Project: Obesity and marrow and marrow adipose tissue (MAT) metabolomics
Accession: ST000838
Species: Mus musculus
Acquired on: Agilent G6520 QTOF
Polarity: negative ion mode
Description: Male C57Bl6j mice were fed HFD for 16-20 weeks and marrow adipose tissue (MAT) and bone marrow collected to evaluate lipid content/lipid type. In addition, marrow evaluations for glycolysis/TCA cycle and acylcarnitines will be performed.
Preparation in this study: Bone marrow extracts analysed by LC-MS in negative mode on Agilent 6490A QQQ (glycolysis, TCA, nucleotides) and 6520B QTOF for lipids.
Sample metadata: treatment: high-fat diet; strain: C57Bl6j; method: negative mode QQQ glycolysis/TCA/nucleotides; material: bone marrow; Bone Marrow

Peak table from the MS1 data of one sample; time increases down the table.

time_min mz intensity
1.80 511.253 1.5e3
1.81 566.380 2.7e3
1.85 487.284 4.6e3
1.85 489.281 2.8e3
1.86 473.267 1.9e3
1.86 475.289 1.6e3
1.86 517.313 1.6e3
1.86 421.202 1.4e3
1.88 373.053 2.0e3
1.88 851.599 1.9e3
1.88 501.271 1.7e3
1.88 384.313 1.6e3
1.88 876.611 1.5e3
1.90 776.578 5.8e3
1.90 617.476 5.1e3
1.90 687.544 4.7e3
1.90 838.560 4.5e3
1.90 769.545 4.3e3
1.90 734.535 4.0e3
1.90 808.587 3.8e3
1.90 847.611 3.7e3
1.90 579.343 3.4e3
1.90 824.581 2.8e3
1.90 890.589 2.7e3
1.90 856.618 2.5e3
1.90 894.619 2.4e3
1.90 813.551 2.3e3
1.90 745.560 2.2e3
1.90 471.242 1.9e3
1.90 1066.327 1.7e3
1.90 669.476 1.5e3
1.90 381.179 1.4e3
1.90 373.203 1.3e3
1.91 814.556 6.0e3
1.91 437.278 5.3e3
1.91 417.318 5.2e3
1.91 580.354 5.0e3
1.91 651.480 4.6e3
1.91 892.606 4.5e3
1.91 750.537 3.6e3
1.91 701.529 3.5e3
1.91 904.274 3.3e3
1.91 728.540 3.3e3
1.91 696.319 2.9e3
1.91 541.367 2.8e3
1.91 871.642 2.8e3
1.91 784.580 2.7e3
1.91 601.513 2.7e3
1.91 678.543 2.6e3
1.91 757.551 2.6e3
1.91 836.549 2.5e3
1.91 888.577 2.5e3
1.91 709.510 2.5e3
1.91 732.534 2.3e3
1.91 789.557 2.3e3
1.91 748.527 2.3e3
1.91 798.566 2.3e3
1.91 544.451 2.3e3
1.91 718.545 2.2e3
1.91 551.324 2.2e3
1.91 307.192 2.2e3
1.91 767.251 2.1e3
1.91 588.478 2.1e3
1.91 676.519 2.0e3
1.91 652.513 2.0e3
1.91 599.510 1.9e3
1.91 746.522 1.9e3
1.91 624.556 1.6e3
1.91 362.277 1.6e3
1.91 742.221 1.6e3
1.91 760.559 1.5e3
1.91 878.623 1.3e3
1.91 906.276 1.3e3
1.91 590.492 1.3e3
1.93 389.266 6.3e3
1.93 782.569 5.7e3
1.93 742.548 5.4e3
1.93 655.505 5.3e3
1.93 671.473 4.7e3
1.93 752.547 4.7e3
1.93 685.514 4.1e3
1.93 365.246 3.9e3
1.93 577.345 3.7e3
1.93 677.506 3.4e3
1.93 850.599 3.2e3
1.93 627.476 3.2e3
1.93 753.528 3.0e3
1.93 755.542 2.6e3
1.93 679.523 2.6e3
1.93 453.219 2.2e3
1.93 355.169 2.2e3
1.93 445.224 2.0e3
1.93 716.533 2.0e3
1.93 397.187 1.9e3
1.93 594.512 1.9e3
1.93 719.510 1.8e3
1.93 301.169 1.7e3
1.93 713.482 1.5e3
1.93 599.314 1.5e3
1.93 628.501 1.5e3
1.93 647.465 1.5e3
1.93 862.564 1.3e3
1.93 505.288 1.3e3
1.93 775.555 1.2e3
1.95 578.334 6.0e3
1.95 723.503 5.5e3
1.95 721.485 5.1e3
1.95 788.542 4.5e3
1.95 681.572 4.2e3
1.95 461.363 3.9e3
1.95 642.490 3.8e3
1.95 239.062 3.8e3
1.95 315.291 3.8e3
1.95 223.029 3.7e3
1.95 343.322 3.5e3
1.95 564.537 3.4e3
1.95 770.559 3.4e3
1.95 534.492 3.3e3
1.95 305.249 2.9e3
1.95 618.484 2.6e3
1.95 629.486 2.4e3
1.95 704.590 2.4e3
1.95 751.509 2.1e3
1.95 419.340 2.0e3
1.95 360.265 1.8e3
1.95 712.512 1.6e3
1.95 625.461 1.6e3
1.95 451.227 1.6e3
1.95 729.533 1.5e3
1.95 618.580 1.5e3
1.95 485.251 1.5e3
1.95 575.332 1.4e3
1.95 139.076 1.4e3
1.95 786.536 1.4e3
1.95 631.483 1.3e3
1.96 697.484 6.3e3
1.96 673.484 5.7e3
1.96 756.555 5.4e3
1.96 644.599 5.2e3
1.96 758.571 5.0e3
1.96 341.308 4.8e3
1.96 722.503 4.6e3
1.96 812.548 4.5e3
1.96 685.519 4.1e3
1.96 725.512 4.0e3
1.96 695.467 4.0e3
1.96 227.202 3.5e3
1.96 724.522 3.3e3
1.96 371.068 3.2e3
1.96 727.504 3.1e3
1.96 277.216 3.0e3
1.96 765.543 3.0e3
1.96 659.503 2.9e3
1.96 707.501 2.9e3
1.96 461.277 2.8e3
1.96 602.513 2.8e3
1.96 331.265 2.7e3
1.96 730.556 2.7e3
1.96 656.540 2.6e3
1.96 749.518 2.6e3
1.96 564.348 2.4e3
1.96 395.270 2.4e3
1.96 324.291 2.3e3
1.96 562.520 2.1e3
1.96 558.477 2.0e3
1.96 373.056 1.9e3
1.96 676.508 1.9e3
1.96 367.222 1.9e3
1.96 810.555 1.7e3
1.96 714.528 1.7e3
1.96 421.258 1.7e3
1.96 712.505 1.6e3
1.96 667.325 1.5e3
1.96 586.488 1.4e3
1.96 443.251 1.4e3
1.96 500.285 1.3e3
1.96 837.556 1.3e3
1.96 571.304 1.2e3
1.96 567.279 1.2e3
1.98 600.513 6.3e3
1.98 706.636 3.1e3
1.98 480.312 3.1e3
1.98 583.367 2.6e3
1.98 581.346 2.1e3
1.98 774.558 2.0e3
1.98 439.226 1.9e3
1.98 513.280 1.8e3
1.98 703.530 1.8e3
1.98 307.263 1.7e3
1.98 329.246 1.7e3
1.98 137.063 1.6e3
1.98 483.236 1.5e3
1.98 309.276 1.3e3
2.00 578.323 5.6e3
2.00 602.345 4.5e3
2.00 205.160 4.1e3
2.00 584.362 2.3e3
2.00 455.225 2.1e3
2.00 269.143 2.0e3
2.00 219.175 1.9e3
